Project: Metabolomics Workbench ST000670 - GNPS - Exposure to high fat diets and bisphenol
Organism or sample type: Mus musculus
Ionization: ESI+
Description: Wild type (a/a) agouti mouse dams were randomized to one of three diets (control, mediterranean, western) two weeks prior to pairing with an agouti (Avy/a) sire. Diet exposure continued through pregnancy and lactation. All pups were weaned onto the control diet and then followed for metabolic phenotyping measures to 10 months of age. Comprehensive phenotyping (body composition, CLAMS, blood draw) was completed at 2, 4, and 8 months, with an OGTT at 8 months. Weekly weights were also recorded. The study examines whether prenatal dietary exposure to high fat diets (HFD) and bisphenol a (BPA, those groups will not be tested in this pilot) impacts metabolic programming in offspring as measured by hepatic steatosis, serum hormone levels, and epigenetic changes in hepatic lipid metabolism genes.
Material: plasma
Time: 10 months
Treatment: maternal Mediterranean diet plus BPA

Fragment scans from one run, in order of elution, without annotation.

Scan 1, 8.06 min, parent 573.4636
	546.5452; 100
	391.2840; 57
	151.0954; 52
	149.0238; 44
	59.0614; 38
	279.1594; 30
	347.3196; 16
	546.4609; 15
	546.4459; 14
	167.0300; 12
	546.3900; 8
	546.4048; 8
	529.4634; 8
	59.0700; 6
	546.5797; 6
	191.0662; 5
	133.0838; 3
	333.2958; 2

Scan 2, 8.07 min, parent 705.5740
	643.5266; 100
	664.5587; 20
	705.5793; 16
	529.4617; 16
	473.3956; 6
	603.5291; 6
	59.0617; 6
	664.4647; 5
	203.1066; 4
	161.0960; 4
	545.4507; 4
	638.5764; 3
	647.5469; 3
	339.2904; 2
	607.3892; 2
	259.1734; 2
	664.4330; 2
	487.4460; 2
	635.1544; 1
	632.3297; 1
	163.1103; 1
	552.3404; 1
	600.5641; 1
	664.6385; 1
	646.6129; 1
	644.0135; 1
	643.7307; 1
	217.1551; 1

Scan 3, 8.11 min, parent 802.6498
	184.0726; 100
	760.5830; 57
	579.5320; 13
	185.0759; 12
	684.2018; 4
	784.6806; 3
	694.5404; 3

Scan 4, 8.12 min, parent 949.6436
	949.6407; 100
	827.6835; 43
	219.1734; 32
	823.6671; 27
	932.6127; 19
	876.5553; 15
	255.1372; 10
	820.4901; 9
	311.1995; 9
	184.0727; 7
	764.5890; 7
	764.4284; 5
	640.6006; 3
	199.0738; 3
	714.4545; 2
	806.6145; 2
	827.5763; 2
	658.3809; 1
	802.6815; 1
	367.2662; 1
	823.6034; 1
	768.6027; 1
	708.3604; 1
	602.3168; 1
	809.6783; 1
	546.2570; 1
	810.6633; 1
	652.3082; 1
	163.1098; 1

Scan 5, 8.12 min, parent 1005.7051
	1005.7049; 100
	932.6151; 33
	949.6423; 33
	311.2003; 30
	219.1734; 29
	876.5517; 28
	255.1371; 19
	820.4896; 15
	764.4267; 7
	827.6879; 6
	367.2625; 5
	823.6646; 4
	423.3239; 4
	199.0740; 4
	602.3228; 2
	714.4443; 2
	988.6768; 2
	658.3834; 1
	708.3623; 1
	558.2625; 1
	652.3022; 1
	614.3273; 1
	764.5886; 1
	616.1691; 1

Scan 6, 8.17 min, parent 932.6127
	666.6182; 100
	932.6121; 34
	219.1738; 23
	876.5565; 16
	255.1373; 13
	311.2953; 9
	666.3608; 8
	311.1996; 8
	631.5541; 8
	820.4767; 7
	369.3494; 6
	872.5981; 6
	666.6733; 5
	764.4172; 5
	648.6399; 5
	820.5024; 4
	666.5478; 4
	872.6163; 3
	915.6402; 3
	649.5517; 3
	88.1129; 3
	602.3218; 3
	199.0743; 3
	845.4379; 3
	606.4831; 3
	545.4548; 3
	492.3912; 2
	667.5377; 2
	621.2994; 2
	666.4847; 2
	876.5176; 2
	873.6298; 2
	551.4937; 2
	832.6147; 2
	529.4485; 2
	820.5419; 2

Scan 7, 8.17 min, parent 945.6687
	945.6672; 100
	219.1733; 63
	932.6245; 59
	799.5126; 54
	932.5515; 50
	414.2726; 26
	872.5812; 18
	743.4462; 16
	666.6047; 15
	413.2632; 15
	876.5425; 15
	932.7072; 13
	555.4637; 12
	564.3470; 11
	798.5035; 10
	820.4885; 10
	686.3876; 10
	632.3318; 9
	415.2702; 9
	255.1375; 8
	524.2765; 8
	666.6389; 7
	217.1593; 7
	598.3735; 6
	688.3979; 6
	554.4586; 6
	363.1739; 5
	885.6110; 5
	666.5741; 5
	764.4186; 5
	932.4659; 5
	742.4453; 5
	291.2322; 5
	816.5242; 5
	163.1093; 4
	580.3361; 4

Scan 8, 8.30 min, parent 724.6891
	724.6920; 100
	640.6246; 82
	622.6144; 45
	59.0618; 15
	664.4559; 15
	88.1125; 7
	604.6050; 7
	609.5730; 6
	282.2797; 6
	706.5775; 4
	300.2874; 4
	264.2687; 4
	608.3964; 4
	666.6350; 4
	689.7009; 3
	707.4874; 3
	605.5407; 3
	663.4451; 3
	640.5632; 3
	640.4353; 3
	318.3013; 3
	551.3290; 3
	335.1294; 3
	552.3254; 2
	640.5197; 2
	722.3422; 2
	707.6405; 2
	644.4983; 2
	623.5203; 2
	617.1786; 2
	605.4929; 2
	648.6317; 2
	203.1079; 2
	529.4668; 2
	496.2698; 2
	595.6075; 2

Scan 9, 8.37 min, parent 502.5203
	478.3944; 100
	492.4022; 60
	107.0695; 48
	502.5169; 46
	485.4800; 34
	475.2912; 30
	363.1771; 27
	289.2766; 15
	149.0288; 14
	251.0443; 13
	307.1049; 10
	369.3516; 10
	88.1151; 8
	307.1225; 8
	484.3331; 8
	391.2980; 7
	492.5069; 5
	89.0597; 5
	363.1610; 4
	89.0778; 4
	303.2932; 4
	478.5051; 3
	419.2235; 2
	59.0621; 1

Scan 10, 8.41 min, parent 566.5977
	529.4594; 100
	259.1692; 33
	221.1164; 27
	566.5943; 23
	165.0533; 22
	473.4009; 17
	147.0421; 17
	59.0621; 14
	203.1058; 13
	235.1693; 5
	277.1953; 5
	277.1770; 5
	529.3658; 4
	203.1205; 3
	517.3018; 3
	219.1752; 3
	473.4403; 2
	225.1104; 2
	549.5300; 1
	529.5233; 1
	549.5621; 1

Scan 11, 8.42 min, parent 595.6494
	529.4597; 100
	595.6578; 63
	88.1122; 54
	566.5915; 30
	259.1695; 25
	473.3950; 18
	578.4846; 18
	221.1148; 12
	549.5581; 10
	203.1055; 9
	508.5467; 9
	535.4716; 7
	165.0575; 7
	566.3615; 7
	566.6126; 6
	566.5266; 5
	566.5558; 5
	59.0599; 4
	566.3199; 4
	506.8914; 4
	413.2705; 3
	221.1407; 3
	254.3027; 3
	566.6240; 3
	529.5025; 3
	457.3439; 2
	310.3039; 2
	277.1775; 2
	566.4711; 1
	566.6492; 1
	518.4757; 1
	90.8825; 1

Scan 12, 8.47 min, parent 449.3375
	413.2664; 100
	59.0621; 37
	449.3373; 23
	391.2826; 7
	301.1405; 7
	149.0216; 2
	279.1599; 2
	413.3138; 1
	189.0137; 1

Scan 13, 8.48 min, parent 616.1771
	616.1766; 100
	579.5325; 55
	591.3949; 14
	557.1631; 10
	341.3038; 8
	313.2738; 8
	327.2901; 6
	614.5657; 4
	614.4849; 3
	614.1806; 3
	591.5297; 3
	580.5314; 3
	581.5484; 2
	597.5485; 2
	515.4103; 2
	614.4075; 2
	475.4293; 2
	498.1426; 1
	419.3464; 1
	614.4484; 1
	591.4326; 1
	614.5140; 1
	614.6031; 1
	570.4722; 1
	614.3491; 1
	579.4836; 1
	577.6734; 1
	553.4543; 1
	599.4430; 1

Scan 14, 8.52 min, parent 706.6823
	706.6821; 100
	59.0623; 13
	680.6645; 12
	663.4516; 5
	630.6142; 3
	680.5856; 2
	607.3892; 2
	670.6080; 2
	495.2672; 2
	680.4773; 1
	648.6274; 1
	575.5025; 1
	551.3269; 1
	264.2677; 1
	704.4145; 1
	662.6452; 1
	439.2005; 1
	381.3029; 1
	680.3675; 1
	409.3362; 1
	612.6127; 1
	401.3379; 1

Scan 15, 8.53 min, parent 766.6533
	706.6815; 100
	766.6549; 71
	493.3875; 26
	467.3741; 19
	577.5201; 15
	706.5725; 5
	630.6199; 4
	680.6592; 2
	581.5383; 2
	184.0744; 2
	707.6747; 2
	647.5414; 1
	749.6052; 1
	663.4542; 1
	648.6214; 1
	704.4135; 1
	387.2797; 1

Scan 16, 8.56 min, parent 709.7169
	671.6128; 100
	671.5590; 24
	709.7162; 14
	630.6185; 13
	88.1126; 4
	264.2680; 3
	648.6299; 2
	604.5957; 2
	664.4629; 2
	619.5068; 2
	612.6144; 1
	645.5968; 1
	622.6115; 1

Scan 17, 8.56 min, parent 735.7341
	735.7333; 100
	671.6135; 54
	709.7148; 34
	88.1128; 29
	630.6158; 27
	709.5107; 12
	184.0720; 11
	671.5681; 10
	648.6294; 8
	709.4091; 8
	709.5676; 7
	664.4513; 7
	604.6042; 6
	617.1836; 6
	709.6019; 6
	264.2675; 5
	671.5465; 5
	648.6488; 4
	618.1722; 4
	709.6202; 3
	645.6116; 3
	612.6132; 3
	608.3841; 3
	608.4067; 3
	619.5195; 2
	733.2272; 2
	718.5308; 2
	671.6558; 2
	282.2796; 2
	710.2369; 1
	709.2819; 1
	650.1489; 1
	631.6198; 1
	185.0726; 1
	648.6091; 1
	413.2699; 1

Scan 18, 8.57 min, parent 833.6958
	833.6957; 100
	735.7352; 22
	735.5766; 15
	59.0618; 8
	630.6170; 7
	671.6128; 6
	774.5096; 4
	184.0713; 3
	735.6226; 3
	650.5198; 2
	648.6337; 2
	735.4557; 2
	735.5337; 2
	735.6671; 2
	709.5449; 2
	617.1776; 2
	774.5697; 2
	773.5145; 2
	709.6922; 1
	709.6251; 1
	671.5650; 1
	830.9910; 1
	628.5361; 1
	773.4130; 1
	735.2827; 1
	184.0898; 1
	649.5314; 1
	709.7177; 1
	282.2758; 1
	604.6041; 1
	709.5020; 1
	677.2307; 1
	650.5741; 1
	612.5925; 1
	612.6137; 1
	650.5032; 1

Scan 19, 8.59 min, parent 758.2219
	758.2222; 100
	299.0613; 14
	503.1068; 11
	429.0879; 8
	184.0714; 7
	359.0275; 6
	415.0360; 4
	355.0697; 4
	239.0934; 3
	281.0499; 2
	225.0420; 1
	344.9759; 1
	167.0545; 1
	341.0176; 1
	149.0437; 1
	285.0090; 1
	221.0836; 1
	295.1023; 1
	741.1956; 1

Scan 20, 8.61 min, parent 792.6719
	792.6702; 100
	758.2209; 30
	493.3885; 29
	603.5339; 15
	758.5683; 9
	491.3730; 7
	299.0608; 5
	495.4041; 4
	519.4043; 4
	503.1053; 3
	184.0721; 3
	429.0887; 3
	359.0258; 3
	775.6346; 2
	641.5500; 2
	88.1124; 2
	415.0365; 2
	355.0670; 2
	577.5200; 1
	790.1133; 1
	239.0946; 1
	607.5704; 1
	757.6171; 1
	265.2524; 1
	734.5598; 1
	310.3101; 1
	491.4862; 1
	344.9748; 1
	651.5331; 1
	733.5419; 1

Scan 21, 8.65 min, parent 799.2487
	782.5692; 100
	799.2475; 21
	184.0726; 13
	391.2843; 6
	392.2863; 4
	599.4946; 3
	149.0223; 3
	59.0616; 3
	782.6624; 3
	722.6039; 1
	780.0444; 1
	723.5060; 1
	723.4807; 1

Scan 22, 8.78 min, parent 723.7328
	579.5340; 100
	723.7316; 25
	370.3542; 23
	694.5394; 17
	369.3500; 17
	694.6756; 12
	706.5044; 10
	690.6380; 8
	88.1128; 7
	618.6194; 6
	663.4556; 3
	688.5820; 3
	355.1866; 3
	636.6279; 3
	580.5411; 2
	580.3688; 2
	676.6555; 1
	608.5691; 1
	407.2539; 1
	706.5808; 1
	319.2278; 1

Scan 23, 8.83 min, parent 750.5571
	750.5562; 100
	705.4998; 59
	722.4985; 21
	369.3508; 20
	709.3645; 9
	88.1132; 9
	722.6011; 9
	579.3588; 5
	617.1821; 4
	607.5604; 4
	722.6611; 3
	453.2153; 2
	715.6633; 2
	478.3858; 2
	687.5707; 2
	715.5696; 1
	397.3844; 1
	327.0803; 1
	748.1713; 1
	581.5386; 1
	687.6063; 1
	619.4977; 1
	368.1850; 1
	163.0741; 1
	722.3432; 1
	579.3279; 1
	301.2179; 1
	632.1700; 1
	672.1313; 1
	371.9467; 1
	215.1791; 1
	337.2315; 1
	722.3868; 1
	367.3389; 1

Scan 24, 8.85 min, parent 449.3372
	59.0619; 100
	383.3309; 72
	449.3399; 67
	365.3214; 2
	347.0317; 2
	247.2434; 1
	384.1377; 1
	383.2527; 1
	350.3383; 1

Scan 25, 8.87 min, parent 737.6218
	737.6162; 100
	579.5345; 15
	492.4061; 12
	720.5867; 10
	59.0618; 9
	720.5188; 6
	88.1123; 6
	702.5758; 5
	632.6371; 4
	475.2973; 4
	450.2965; 3
	307.1145; 3
	363.1722; 3
	650.6487; 3
	449.2973; 2
	492.3285; 2
	735.2361; 2
	347.1966; 2
	638.6392; 2
	419.2355; 2
	383.3710; 1
	492.4599; 1
	313.2726; 1
	264.2687; 1
	251.0465; 1
	247.0126; 1
	384.3693; 1
	619.1838; 1
	619.4947; 1
	363.1952; 1
	282.2799; 1
	228.9994; 1
	704.6703; 1
	413.2730; 1
	620.6379; 1
	213.0105; 1

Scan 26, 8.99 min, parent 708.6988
	672.6256; 100
	708.6965; 83
	409.3304; 11
	59.0618; 10
	603.5322; 8
	575.5013; 5
	435.3472; 5
	411.3456; 4
	632.6323; 2
	663.4575; 2
	407.3152; 1
	607.3886; 1

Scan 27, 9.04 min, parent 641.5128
	641.5106; 100
	632.6361; 88
	632.5718; 51
	264.2676; 27
	511.3761; 20
	633.1806; 13
	632.5428; 11
	571.1794; 8
	243.1364; 7
	568.4472; 7
	616.1854; 6
	545.4543; 6
	632.5167; 6
	421.3701; 5
	602.6186; 5
	614.6194; 5
	606.5791; 5
	261.1450; 5
	632.4241; 5
	363.2882; 4
	552.4464; 4
	632.5264; 4
	632.3157; 4
	282.2800; 3
	632.4618; 3
	632.4873; 3
	291.2215; 3
	632.1810; 2
	552.4590; 2
	380.2852; 2
	573.1520; 2
	221.1519; 2
	275.2714; 2
	291.2600; 2
	633.0807; 2
	614.6617; 2

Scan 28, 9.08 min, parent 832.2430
	832.2379; 100
	355.0690; 18
	299.0608; 7
	649.5155; 5
	773.5072; 4
	429.0878; 4
	239.0930; 3
	503.1075; 3
	184.0721; 3
	359.0266; 3
	415.0361; 3
	373.0795; 2
	577.1271; 2
	492.4044; 1
	772.0883; 1
	600.5050; 1
	815.2178; 1
	285.0079; 1
	225.0407; 1
	418.9943; 1
	489.0542; 1
	295.1013; 1
	281.0495; 1
	344.9727; 1
	475.3002; 1
	829.5759; 1

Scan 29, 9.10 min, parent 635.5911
	635.5994; 100
	337.2718; 100
	617.5868; 78
	263.2368; 18
	618.4343; 12
	245.2256; 11
	339.2838; 9
	600.5112; 8
	618.1838; 8
	175.1450; 7
	599.5605; 7
	538.4687; 7
	617.6347; 5
	617.6640; 5
	599.4879; 5
	266.2832; 4
	577.5212; 4
	500.1382; 4
	59.0604; 3
	473.3892; 3
	88.1132; 3
	71.0844; 3
	355.3540; 3
	617.4948; 3
	617.8009; 3
	577.5059; 3
	177.1634; 3
	268.2835; 3
	265.2522; 3
	245.0989; 2
	373.3393; 2
	267.2858; 2
	57.0718; 2
	173.1633; 2
	163.1463; 2
	263.2687; 2

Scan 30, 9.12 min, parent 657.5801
	657.5781; 100
	652.6585; 31
	634.6481; 30
	617.5850; 8
	337.2724; 4
	635.5948; 4
	616.1754; 3
	647.4580; 3
	368.3885; 2
	440.3812; 2
	622.5881; 2
	284.2939; 1
	266.2839; 1
	616.6367; 1
	652.4752; 1
	268.3026; 1
	302.3052; 1
	369.3545; 1
	617.1827; 1
	557.1631; 1
	650.5562; 1
	411.3483; 1
